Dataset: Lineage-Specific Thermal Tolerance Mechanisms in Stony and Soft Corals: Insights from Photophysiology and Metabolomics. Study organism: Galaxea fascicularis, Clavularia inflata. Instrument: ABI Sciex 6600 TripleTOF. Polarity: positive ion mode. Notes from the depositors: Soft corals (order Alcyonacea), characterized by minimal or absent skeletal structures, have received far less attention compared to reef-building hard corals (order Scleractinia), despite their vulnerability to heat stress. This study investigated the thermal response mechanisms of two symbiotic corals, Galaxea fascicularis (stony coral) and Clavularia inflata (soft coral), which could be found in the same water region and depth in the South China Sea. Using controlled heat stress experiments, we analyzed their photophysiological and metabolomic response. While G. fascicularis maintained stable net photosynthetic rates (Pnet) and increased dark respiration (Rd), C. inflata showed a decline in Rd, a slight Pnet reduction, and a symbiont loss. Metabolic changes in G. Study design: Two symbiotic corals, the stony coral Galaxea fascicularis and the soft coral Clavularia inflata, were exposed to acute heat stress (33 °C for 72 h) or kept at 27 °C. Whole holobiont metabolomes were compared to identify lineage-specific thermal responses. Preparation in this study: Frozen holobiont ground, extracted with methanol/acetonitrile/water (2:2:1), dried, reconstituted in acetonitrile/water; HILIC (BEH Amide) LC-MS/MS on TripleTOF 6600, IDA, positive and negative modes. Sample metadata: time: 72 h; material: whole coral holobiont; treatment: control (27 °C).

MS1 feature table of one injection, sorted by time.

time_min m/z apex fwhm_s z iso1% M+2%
3.11 240.035 2.0e6 3 - - -
3.11 572.245 1.9e6 3 - - -
3.11 505.292 1.9e6 3 - - -
3.11 640.236 1.8e6 3 - - -
3.11 464.166 1.7e6 9 - - -
3.11 200.093 1.7e6 81 - - -
3.11 558.229 1.6e6 3 - - -
3.11 797.625 1.6e6 4 - - -
3.11 424.171 1.6e6 7 - - -
3.11 765.282 1.5e6 4 - - -
3.11 412.249 1.5e6 4 - - -
3.11 123.067 1.5e6 51 - - -
3.11 635.256 1.5e6 5 - - -
3.11 204.087 1.5e6 3 - - -
3.11 649.271 1.4e6 4 - - -
3.11 185.082 1.4e6 48 - - -
3.11 214.109 1.3e6 88 - - -
3.11 641.244 1.3e6 3 - - -
3.11 250.907 1.3e6 5 - - -
3.11 626.536 1.3e6 6 - - -
3.11 172.087 1.2e6 109 - - -
3.11 333.242 1.2e6 3 - - -
3.11 557.245 1.1e6 10 - - -
3.11 392.145 1.1e6 22 - - -
3.12 510.343 8.5e6 3 1 32 -
3.12 363.140 7.6e6 8 1 14 22
3.12 110.071 5.2e6 93 - - -
3.12 502.293 5.0e6 3 1 27 -
3.12 144.982 4.5e6 28 - - -
3.12 361.274 2.7e6 3 - - -
3.12 512.359 2.3e6 3 - - -
3.12 548.321 1.7e6 3 - - -
3.12 340.248 1.6e6 3 - - -
3.12 114.066 1.1e6 49 - - -
3.12 212.093 1.1e6 39 - - -
3.12 252.904 1.1e6 4 - - -
3.13 452.314 1.4e7 3 1 25 -
3.13 268.104 7.2e6 7 - - -
3.13 141.006 3.9e6 7 - - -
3.13 270.156 3.7e6 3 - - -
3.13 129.066 2.5e6 14 - - -
3.13 348.287 2.2e6 3 - - -
3.13 275.074 2.0e6 3 - - -
3.13 143.004 1.7e6 7 - - -
3.13 305.719 1.5e6 4 - - -
3.13 442.353 1.5e6 5 - - -
3.13 166.072 1.4e6 8 - - -
3.13 159.017 1.2e6 7 - - -
3.14 99.067 1.7e6 48 - - -
3.15 576.353 8.8e6 6 1 38 -
3.15 361.161 3.9e6 7 1 17 -
3.15 226.108 3.0e6 22 - - -
3.15 450.199 2.8e6 4 - - -
3.15 438.298 1.8e6 3 - - -
3.15 573.212 1.4e6 4 - - -
3.16 538.423 6.7e6 3 1 31 -
3.16 177.066 6.3e6 46 - - -
3.16 365.302 4.1e6 4 1 21 -
3.16 444.369 2.6e6 7 - - -
3.16 156.150 2.2e6 15 - - -
3.16 467.225 1.5e6 7 - - -
3.16 438.321 1.4e6 5 - - -
3.16 440.337 1.4e6 3 - - -
3.16 127.073 1.2e6 47 - - -
3.16 180.150 1.2e6 4 - - -
3.16 244.118 1.1e6 14 - - -
3.16 166.098 1.1e6 13 - - -
3.17 321.167 1.0e7 3 - - -
3.17 610.432 8.1e6 4 1 36 -
3.17 316.248 6.0e6 3 - - -
3.17 301.042 2.7e6 3 - - -
3.17 430.353 2.0e6 5 1 31 -
3.17 462.342 1.8e6 3 - - -
3.17 329.291 1.7e6 3 - - -
3.17 85.051 1.3e6 71 - - -
3.17 482.346 1.1e6 3 - - -
3.18 480.331 3.2e6 4 1 31 -
3.18 123.040 2.1e6 5 - - -
3.18 382.281 1.8e6 4 - - -
3.18 186.077 1.4e6 54 - - -
3.18 201.113 1.1e6 88 - - -
3.18 657.534 1.1e6 3 - - -
3.19 552.278 2.2e6 2 - - -
3.19 188.093 1.6e6 54 - - -
3.19 728.375 1.3e6 3 - - -
3.20 518.493 1.2e7 4 1 40 9
3.20 182.140 1.1e7 3 1 8 -
3.20 643.518 1.1e7 4 1 41 15
3.20 592.382 7.9e6 3 1 39 -
3.20 314.233 4.2e6 3 - - -
3.20 126.066 2.9e6 6 - - -
3.20 625.507 2.8e6 4 1 34 -
3.20 496.342 2.8e6 3 - - -
3.20 608.361 2.6e6 3 - - -
3.20 216.123 2.6e6 4 - - -
3.20 600.411 2.4e6 4 1 38 -
3.20 214.166 2.0e6 3 - - -
3.20 500.483 1.9e6 5 1 48 -
3.20 473.300 1.8e6 3 - - -
3.20 548.348 1.6e6 3 - - -
3.20 695.325 1.4e6 10 - - -
3.20 287.197 1.4e6 3 - - -
3.20 665.500 1.2e6 5 - - -
3.20 274.673 1.1e6 3 - - -
3.22 428.337 8.9e6 3 1 25 -
3.22 104.107 7.2e6 16 - - -
3.22 588.374 2.4e6 3 - - -
3.22 198.124 2.3e6 4 - - -
3.22 330.166 2.3e6 5 - - -
3.22 417.173 2.0e6 6 - - -
3.22 478.366 1.8e6 3 - - -
3.22 535.240 1.7e6 5 - - -
3.22 174.124 1.6e6 3 - - -
3.22 610.360 1.5e6 4 - - -
3.22 543.201 1.5e6 3 - - -
3.22 504.478 1.3e6 3 - - -
3.22 180.102 1.3e6 3 - - -
3.22 215.104 1.3e6 47 - - -
3.22 629.502 1.2e6 3 - - -
3.23 416.337 7.3e6 5 1 26 -
3.23 415.157 3.1e6 4 - - -
3.24 582.401 6.9e6 3 1 30 -
3.24 628.442 5.7e6 3 1 45 -
3.24 508.377 3.8e6 4 1 31 -
3.24 518.359 3.4e6 3 - - -
3.24 502.293 2.6e6 3 - - -
3.24 254.161 2.5e6 7 - - -
3.24 101.107 1.6e6 8 - - -
3.24 464.351 1.5e6 3 - - -
3.25 209.151 1.5e7 3 1 9 -
3.25 414.322 4.0e6 4 1 25 -
3.25 242.161 3.6e6 3 - - -
3.25 412.306 2.9e6 6 1 29 -
3.26 450.334 1.6e7 3 1 26 -
3.26 432.324 5.6e6 3 1 24 -
3.26 300.192 4.3e6 3 - - -
3.26 194.118 2.9e6 5 - - -
3.26 289.158 2.1e6 3 - - -
3.27 100.112 1.3e7 7 1 7 -
3.27 480.309 4.5e6 3 1 30 -
3.27 266.211 2.3e6 5 - - -
3.27 319.114 1.6e6 4 - - -
3.27 339.289 1.2e6 3 - - -
3.27 494.361 1.2e6 3 - - -
3.28 410.290 3.1e6 4 1 22 -
3.28 312.217 2.6e6 3 - - -
3.28 365.193 2.0e6 3 - - -
3.28 538.263 1.9e6 3 - - -
3.29 561.862 2.1e6 3 - - -
3.29 425.303 1.4e6 3 - - -
3.29 138.103 1.4e6 48 - - -
3.30 112.051 8.1e6 4 - - -
3.30 277.139 3.9e6 3 - - -
3.30 132.102 2.4e6 5 - - -
3.30 201.087 2.4e6 26 - - -
3.30 490.328 2.0e6 3 - - -
3.30 550.336 1.6e6 3 - - -
3.30 527.283 1.2e6 5 - - -
3.31 174.124 5.2e6 3 - - -
3.31 402.322 3.1e6 4 1 26 -
3.31 400.306 2.8e6 5 1 26 -
3.31 600.411 2.1e6 3 1 36 -
3.33 219.098 1.1e7 21 1 10 -
3.33 427.390 8.0e6 3 1 33 -
3.33 594.364 6.0e6 6 - - -
3.33 454.330 4.5e6 3 - - -
3.33 673.528 2.0e6 4 1 41 -
3.33 413.236 1.8e6 5 - - -
3.33 548.504 1.4e6 3 1 33 -
3.34 214.166 8.8e6 3 - - -
3.34 178.134 8.2e6 3 1 11 -
3.34 112.087 7.4e6 3 - - -
3.34 349.285 2.7e6 5 1 33 -
3.34 70.065 2.5e6 3 - - -
3.34 384.177 2.3e6 10 - - -
3.34 297.185 2.3e6 10 - - -
3.34 400.171 1.9e6 15 - - -
3.34 415.157 1.7e6 4 - - -
3.34 641.502 1.6e6 3 - - -
3.34 155.129 1.5e6 3 - - -
3.34 114.103 1.4e6 3 - - -
3.34 165.114 1.2e6 48 - - -
3.34 150.103 1.2e6 48 - - -
3.35 659.513 6.8e6 4 1 42 10
3.35 413.374 5.3e6 3 - - -
3.35 534.488 4.8e6 4 1 37 -
3.35 141.102 3.2e6 7 - - -
3.35 74.097 3.0e6 25 - - -
3.35 188.128 2.1e6 3 - - -
3.35 516.478 1.3e6 3 - - -
3.35 701.264 1.2e6 46 - - -
3.36 299.160 2.0e6 3 - - -
3.37 124.024 1.6e7 18 - - -
3.37 288.217 4.6e6 3 - - -
3.37 347.183 3.6e6 3 - - -
3.37 418.182 2.9e6 5 - - -
3.38 399.358 1.4e7 3 1 26 -
3.38 266.069 1.3e6 5 - - -
3.39 388.306 7.4e6 3 1 27 -
3.39 386.290 6.6e6 3 1 24 -
3.39 195.135 2.7e6 3 - - -
3.39 224.040 1.1e6 4 - - -
3.40 174.149 6.1e6 5 1 9 -
3.40 88.112 5.5e6 3 - - -
3.40 398.290 2.6e6 4 1 29 -
3.40 592.348 1.6e6 4 - - -
3.40 464.165 1.2e6 7 - - -
3.41 968.659 3.4e6 4 1 64 22
3.41 513.267 1.6e6 5 1 31 -
3.41 604.346 1.2e6 4 - - -
3.43 384.274 5.4e6 3 1 29 -
3.43 347.145 1.8e6 11 - - -
3.43 115.123 1.4e6 15 - - -
3.43 436.215 1.4e6 9 1 23 -
3.43 954.644 1.2e6 3 1 65 -
3.44 124.087 1.2e7 7 1 7 -
3.44 940.628 2.0e6 3 1 59 -
3.44 216.124 1.3e6 5 - - -
3.44 382.259 1.2e6 3 - - -
3.45 434.339 8.4e6 3 1 25 -
3.45 286.201 4.8e6 3 - - -
3.45 256.166 3.7e6 3 - - -
3.45 415.282 1.6e6 5 1 30 -
3.45 452.350 1.6e6 3 - - -
3.46 174.113 2.5e6 8 - - -
3.47 286.176 2.1e6 3 - - -
3.47 420.324 1.8e6 3 - - -
3.48 112.051 1.4e7 4 - - -
3.48 298.090 6.0e6 5 1 12 -
3.48 168.124 5.7e6 3 - - -
3.48 140.034 3.0e6 5 - - -
3.48 358.098 1.1e6 5 - - -
3.49 168.066 8.4e6 5 1 8 -
3.49 182.045 3.1e6 5 - - -
3.49 254.100 2.1e6 4 - - -
3.49 154.014 1.9e6 5 - - -
3.49 185.045 1.3e6 4 - - -
3.49 339.104 1.2e6 3 - - -
3.49 314.108 1.1e6 4 - - -
3.50 467.225 2.9e6 3 - - -
3.51 152.071 2.6e6 4 - - -
3.51 207.105 1.5e6 3 - - -
3.51 216.079 1.1e6 4 - - -
3.53 372.274 1.3e6 5 - - -
3.53 313.274 1.1e6 3 - - -
3.54 307.224 7.3e6 6 1 16 -
3.54 482.347 1.5e6 11 1 29 -
3.54 84.045 1.2e6 21 - - -
3.54 451.255 1.2e6 3 - - -
3.55 351.253 6.1e6 3 1 22 -
3.55 452.808 3.9e6 7 2 63 -
3.55 697.341 3.5e6 3 1 39 -
3.55 294.229 3.4e6 5 1 16 -
3.55 692.386 2.2e6 3 - - -
3.55 252.218 1.6e6 3 - - -
3.55 695.325 1.5e6 3 - - -
3.55 247.092 1.2e6 3 - - -
3.56 404.166 4.2e6 9 1 20 -
3.56 397.219 1.4e6 4 - - -
3.58 116.107 3.2e6 4 - - -
3.58 464.335 1.4e6 4 - - -
3.59 142.098 3.1e6 4 - - -
3.59 471.416 2.3e6 3 - - -
3.59 360.274 1.7e6 3 - - -
3.60 160.108 7.3e6 3 - - -
3.60 138.066 1.4e6 40 - - -
3.60 279.229 1.4e6 5 - - -
3.61 180.150 8.2e6 5 1 10 -
3.61 349.237 1.8e6 3 - - -
3.61 469.400 1.2e6 3 - - -
3.62 457.400 8.2e6 3 1 29 -
3.62 402.235 1.2e6 5 - - -
3.62 434.276 1.2e6 5 - - -
3.64 594.364 2.1e6 3 - - -
3.64 467.384 2.1e6 3 - - -
3.64 697.340 1.6e6 3 - - -
3.64 135.015 1.3e6 5 - - -
3.64 241.119 1.2e6 13 - - -
3.64 203.103 1.1e6 29 - - -
3.65 425.374 8.4e6 3 - - -
3.65 258.145 7.6e6 7 1 13 -
3.65 525.375 4.4e6 3 1 42 -
3.65 199.071 2.5e6 6 - - -
3.65 407.363 1.9e6 3 - - -
3.65 304.132 1.6e6 4 1 24 -
3.66 351.287 7.6e6 3 1 20 -
3.66 465.367 2.8e6 3 - - -
3.67 453.209 8.0e6 3 1 20 -
3.67 198.079 5.8e6 7 - - -
3.67 552.366 5.2e6 3 1 32 -
3.67 441.369 3.3e6 3 1 33 -
3.67 180.102 1.5e6 3 - - -
3.67 230.186 1.2e6 11 - - -
3.68 176.128 2.9e6 4 - - -
3.68 411.358 1.8e6 3 - - -
3.68 183.076 1.1e6 12 - - -
3.69 212.176 7.2e6 11 1 12 -
3.69 215.053 5.4e6 5 - - -
3.69 218.118 1.8e6 4 - - -
3.69 96.045 1.2e6 49 - - -
3.69 209.084 1.2e6 5 - - -
3.70 260.186 4.8e6 3 - - -
3.70 538.351 3.6e6 3 - - -
3.70 160.037 2.8e6 4 - - -
3.70 158.129 2.0e6 10 - - -
3.70 196.108 1.4e6 5 - - -
3.71 94.065 3.6e6 5 - - -
3.71 160.097 3.0e6 12 - - -
3.71 282.191 1.6e6 12 - - -
3.71 267.098 1.5e6 8 - - -
3.71 184.119 1.3e6 3 - - -
3.72 397.342 6.2e6 3 1 27 -
3.72 497.344 3.6e6 3 1 47 22
3.72 437.336 2.6e6 3 - - -
3.72 258.097 2.5e6 5 - - -
3.72 242.150 2.2e6 4 - - -
3.72 215.139 2.1e6 4 - - -
3.72 379.332 1.5e6 3 - - -
3.72 201.160 1.2e6 4 - - -
3.73 172.097 1.4e7 4 1 9 -
3.73 137.046 4.5e6 13 - - -
3.73 368.193 2.3e6 3 - - -
3.73 351.119 2.3e6 10 1 17 -
3.73 247.167 2.3e6 23 - - -
3.73 423.137 2.2e6 10 - - -
3.73 455.177 2.2e6 5 - - -
3.73 272.113 2.2e6 8 - - -
3.73 291.070 1.4e6 9 - - -
3.75 383.145 1.2e7 9 1 16 -
3.75 232.142 4.5e6 3 - - -
3.75 190.108 3.3e6 4 - - -
3.75 508.193 3.2e6 19 1 28 -
3.75 214.119 2.4e6 3 - - -
3.75 298.090 1.8e6 6 - - -
3.75 418.182 1.7e6 7 - - -
3.75 171.113 1.5e6 3 - - -
3.75 432.197 1.4e6 10 - - -
3.75 253.127 1.4e6 3 - - -
3.75 189.123 1.3e6 3 - - -
3.75 182.045 1.2e6 6 - - -
3.76 401.337 1.5e7 3 1 22 -
3.76 397.160 8.8e6 23 1 22 -
3.76 337.094 3.1e6 5 - - -
3.76 371.145 1.5e6 6 - - -
3.78 262.092 3.5e6 4 - - -
3.78 437.153 2.1e6 18 - - -
3.78 402.285 1.8e6 3 - - -
3.79 162.112 7.3e6 4 - - -
3.79 162.058 4.0e6 4 1 19 -
3.79 388.219 2.2e6 4 - - -
3.79 279.098 1.1e6 26 - - -
3.80 304.132 1.2e7 5 1 13 -
3.80 400.171 3.8e6 27 - - -
3.80 152.057 2.9e6 4 - - -
3.81 436.327 4.3e6 3 - - -
3.81 182.115 1.9e6 3 - - -
3.81 204.102 1.4e6 3 - - -
3.82 252.134 2.7e6 4 - - -
3.82 168.077 1.2e6 5 - - -
3.83 170.140 7.5e6 17 - - -
3.83 100.112 5.6e6 6 1 11 -
3.83 140.082 3.8e6 5 - - -
3.83 143.129 2.4e6 16 - - -
3.83 414.187 1.9e6 37 1 30 -
3.83 400.269 1.2e6 3 - - -
3.84 158.117 3.1e6 5 - - -
3.86 184.064 9.7e6 5 - - -
3.86 343.245 2.4e6 3 - - -
3.87 175.110 5.2e6 4 - - -
3.87 212.068 4.7e6 4 - - -
3.87 256.103 4.3e6 4 1 12 -
3.87 272.080 3.1e6 4 - - -
3.87 206.077 2.5e6 66 - - -
3.87 232.165 1.7e6 4 - - -
3.87 127.063 1.7e6 7 - - -
3.87 297.129 1.2e6 3 - - -
3.87 274.114 1.1e6 3 - - -
3.88 368.265 1.5e7 4 1 21 -
3.88 157.108 1.4e7 3 1 8 -
3.88 100.112 6.3e6 9 1 10 -
3.88 337.321 3.9e6 9 1 27 -
3.88 154.053 3.5e6 4 - - -
3.88 330.214 1.9e6 3 - - -
3.88 128.082 1.6e6 5 - - -
3.88 98.097 1.6e6 5 - - -
3.88 130.098 1.1e6 3 - - -
3.89 98.975 9.6e6 47 - - -
3.89 252.232 4.9e6 9 1 15 -
3.90 321.156 1.7e6 37 - - -
3.90 259.092 1.3e6 9 - - -
3.90 722.460 1.2e6 4 - - -
3.91 540.219 1.5e7 38 1 31 7
3.91 554.234 1.0e7 30 1 27 -
3.91 666.270 9.6e6 15 1 25 -
3.91 680.285 8.4e6 3 - - -
3.91 415.171 8.0e6 32 1 21 -
3.91 429.187 6.4e6 23 1 21 -
3.91 549.219 6.2e6 28 - - -
3.91 790.314 5.6e6 3 1 43 -
3.91 384.177 4.8e6 35 - - -
